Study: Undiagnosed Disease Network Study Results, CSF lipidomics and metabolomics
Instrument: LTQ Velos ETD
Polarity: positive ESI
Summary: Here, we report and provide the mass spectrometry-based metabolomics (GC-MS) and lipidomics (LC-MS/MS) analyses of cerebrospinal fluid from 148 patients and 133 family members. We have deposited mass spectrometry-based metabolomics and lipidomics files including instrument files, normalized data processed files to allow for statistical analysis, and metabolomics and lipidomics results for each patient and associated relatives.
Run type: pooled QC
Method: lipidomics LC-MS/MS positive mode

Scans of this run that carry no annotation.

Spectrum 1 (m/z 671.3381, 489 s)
181.0263(27.34)
283.1096(11.79)
313.1206(25.02)
314.1235(23.47)
369.1833(67.97)
370.1863(97.80)
371.1891(36.13)
557.2068(14.29)
558.2104(56.69)
559.2131(37.72)
613.2687(11.51)
614.2731(100.00)
615.2756(84.72)
671.3382(45.36)

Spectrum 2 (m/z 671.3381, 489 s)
369.2298(4.32)
370.2218(5.75)
558.2402(6.47)
559.2405(3.54)
613.7119(24.84)
614.3932(100.00)
615.2284(56.01)

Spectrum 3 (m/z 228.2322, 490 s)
116.0521(16.20)
126.1201(7.39)
144.1128(6.89)
158.1078(20.44)
165.1928(4.21)
170.0897(9.74)
182.2297(14.87)
184.1944(5.00)
193.1825(57.80)
210.1860(48.98)
211.2693(100.00)

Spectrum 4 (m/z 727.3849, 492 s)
160.1582(6.43)
260.1382(6.15)
330.6931(6.72)
369.1837(26.25)
396.3683(7.14)
423.9260(6.43)
450.1592(6.31)
479.3318(7.52)
487.0584(6.95)
525.8746(6.77)
557.2043(19.90)
557.8256(8.12)
613.2695(88.18)
669.3318(100.00)

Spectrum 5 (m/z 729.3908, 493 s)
669.4300(12.78)
670.3747(100.00)
671.3698(40.92)

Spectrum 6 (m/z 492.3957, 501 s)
139.1544(11.39)
269.2938(11.43)
407.1803(24.50)
432.1854(24.29)
433.2019(26.47)
434.3084(29.86)
447.2297(100.00)
449.3043(17.26)
456.0640(16.86)
457.2333(29.23)
473.4220(49.03)
474.4101(91.47)
475.3034(86.10)
483.6681(31.96)

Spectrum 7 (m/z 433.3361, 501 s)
133.1084(11.21)
134.0904(3.72)
162.1107(18.30)
163.1169(62.89)
164.1008(4.30)
190.1056(3.64)
191.1119(8.83)
192.0959(4.36)
204.0992(5.58)
205.1053(100.00)
206.1115(97.22)
223.1382(57.13)
372.3091(5.97)
373.3156(20.56)

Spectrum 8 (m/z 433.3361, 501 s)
133.0735(4.83)
205.0906(13.56)
206.0991(11.90)
222.2303(3.38)
223.0953(100.00)
372.3207(4.89)
373.3050(14.61)
400.3245(21.04)
401.3004(58.74)
414.4118(10.46)
415.4183(22.25)

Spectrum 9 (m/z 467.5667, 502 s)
120.0625(15.65)
121.0457(24.26)
167.0740(100.00)
168.0894(3.69)
449.4497(38.79)

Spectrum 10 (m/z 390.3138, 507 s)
336.3473(100.00)
354.3403(46.58)
372.2817(34.67)

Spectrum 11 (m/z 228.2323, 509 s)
114.0753(5.38)
126.9834(6.43)
129.1390(3.15)
135.0866(5.71)
146.1364(5.06)
149.1899(4.40)
152.1180(8.63)
169.0139(12.68)
175.1969(12.06)
184.1837(4.61)
186.1338(3.20)
200.1764(5.60)
210.2112(19.89)
211.1862(100.00)

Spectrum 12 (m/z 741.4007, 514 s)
170.0559(13.52)
184.0731(4.70)
219.1746(58.62)
220.1779(32.41)
283.2616(5.79)
303.1670(18.21)
304.1707(7.21)
309.2799(10.75)
369.1836(10.22)
521.3337(36.09)
522.3362(76.98)
523.3397(15.04)
627.2850(25.38)
683.3482(100.00)

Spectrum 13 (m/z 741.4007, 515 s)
219.1543(14.58)
220.1753(7.79)
303.1648(7.20)
304.1238(3.62)
521.3471(17.10)
522.3583(45.28)
523.3342(11.40)
659.4703(3.73)
681.2385(8.73)
682.2401(3.49)
683.3181(100.00)
722.6396(10.79)
723.5576(10.40)
724.5153(3.64)

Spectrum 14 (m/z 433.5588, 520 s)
114.0663(4.47)
133.0832(100.00)
133.1081(11.76)

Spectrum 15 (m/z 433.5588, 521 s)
114.1044(3.14)
133.0578(100.00)
320.9938(3.23)
377.1236(5.81)
415.5073(47.87)

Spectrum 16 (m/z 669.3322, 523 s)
181.0269(22.61)
189.0321(3.74)
245.0951(9.24)
283.1107(13.55)
313.1215(33.69)
314.1251(4.58)
369.1844(100.00)
370.1874(16.98)
501.1466(4.05)
557.2087(51.42)
558.2123(12.79)
613.2719(80.76)
614.2759(23.43)
669.3353(35.06)

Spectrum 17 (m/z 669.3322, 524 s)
369.4275(14.12)
557.3171(13.84)
612.7442(5.11)
613.4533(100.00)

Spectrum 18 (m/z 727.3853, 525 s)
428.2543(8.77)
597.3342(12.18)
609.3257(8.35)
629.3716(9.81)
641.3004(17.49)
665.0562(11.36)
667.3712(19.23)
669.2347(100.00)
671.4096(15.47)
691.3832(18.79)
692.4634(14.45)
705.2818(7.84)
708.7040(20.14)
709.4396(37.28)

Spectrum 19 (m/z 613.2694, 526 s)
181.0264(7.30)
189.0316(4.78)
227.0474(5.14)
245.0943(8.39)
283.1100(13.04)
313.1206(100.00)
369.1835(28.12)
501.1453(8.51)
557.2072(84.42)
613.2702(36.89)

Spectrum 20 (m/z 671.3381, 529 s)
181.0264(24.45)
283.1102(9.73)
313.1209(22.51)
314.1242(22.31)
315.1255(9.92)
369.1836(59.47)
370.1866(88.48)
371.1892(44.14)
557.2083(10.83)
558.2111(45.73)
559.2136(42.46)
614.2738(67.82)
615.2762(100.00)
671.3395(55.62)

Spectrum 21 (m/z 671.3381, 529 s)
369.1994(4.02)
370.2058(6.13)
558.2311(6.04)
559.2510(4.52)
613.5135(15.59)
614.3651(100.00)
615.2709(80.66)
653.4557(3.28)
654.5075(4.96)

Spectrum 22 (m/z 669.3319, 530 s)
181.0264(18.91)
245.0942(7.46)
283.1099(12.84)
313.1206(33.25)
369.1833(100.00)
383.1986(3.39)
501.1447(4.31)
557.2071(54.98)
613.2700(86.52)
669.3331(39.48)

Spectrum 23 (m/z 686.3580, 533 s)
105.9342(11.83)
133.0852(36.45)
184.0737(23.91)
214.1091(9.85)
255.2313(26.38)
301.2126(19.95)
332.4066(20.33)
496.2829(41.80)
503.3721(100.00)
626.3515(15.89)
627.3678(24.30)
668.4511(24.26)
669.4290(18.20)

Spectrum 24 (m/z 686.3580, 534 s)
431.1550(8.91)
459.2007(8.59)
496.3932(7.66)
601.2379(8.37)
602.1996(5.67)
604.2616(6.65)
626.4057(14.13)
627.4053(57.64)
628.2763(5.46)
648.2631(7.78)
651.4020(7.54)
667.5949(5.22)
668.3973(29.25)
669.5186(100.00)

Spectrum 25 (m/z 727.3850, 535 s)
370.9800(5.86)
471.1448(6.69)
573.4997(16.39)
641.8321(6.75)
651.5509(6.00)
663.8480(6.59)
667.1592(57.32)
668.4419(15.72)
669.4099(100.00)
691.2810(12.63)
695.5369(6.17)
709.4458(27.51)
710.3019(11.15)
719.0508(9.15)

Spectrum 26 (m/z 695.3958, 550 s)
353.1880(3.67)
581.2803(12.67)
637.3428(100.00)
695.3948(64.01)

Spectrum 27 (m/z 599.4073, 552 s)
133.0856(8.74)
152.0709(7.07)
163.1121(3.41)
219.1746(80.81)
220.1779(100.00)
221.1810(35.55)
543.1863(6.16)

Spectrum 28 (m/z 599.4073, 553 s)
219.1395(93.85)
220.1342(100.00)
221.1312(39.70)
525.4130(4.19)
526.2577(8.78)
539.1974(3.78)
541.1746(3.45)
581.3762(32.45)
582.3248(50.29)
599.4047(16.56)

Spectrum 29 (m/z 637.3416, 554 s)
165.0315(14.45)
241.0632(7.41)
297.1256(12.15)
337.0247(4.27)
353.1884(100.00)
393.0873(9.38)
525.1661(15.99)
525.2303(20.36)
581.2181(30.93)
581.2921(76.90)
637.3450(93.85)

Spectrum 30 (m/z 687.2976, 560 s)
198.9925(20.95)
331.0864(26.05)
387.1494(66.99)
519.1107(15.26)
575.1733(80.32)
631.2360(100.00)
687.2988(20.97)
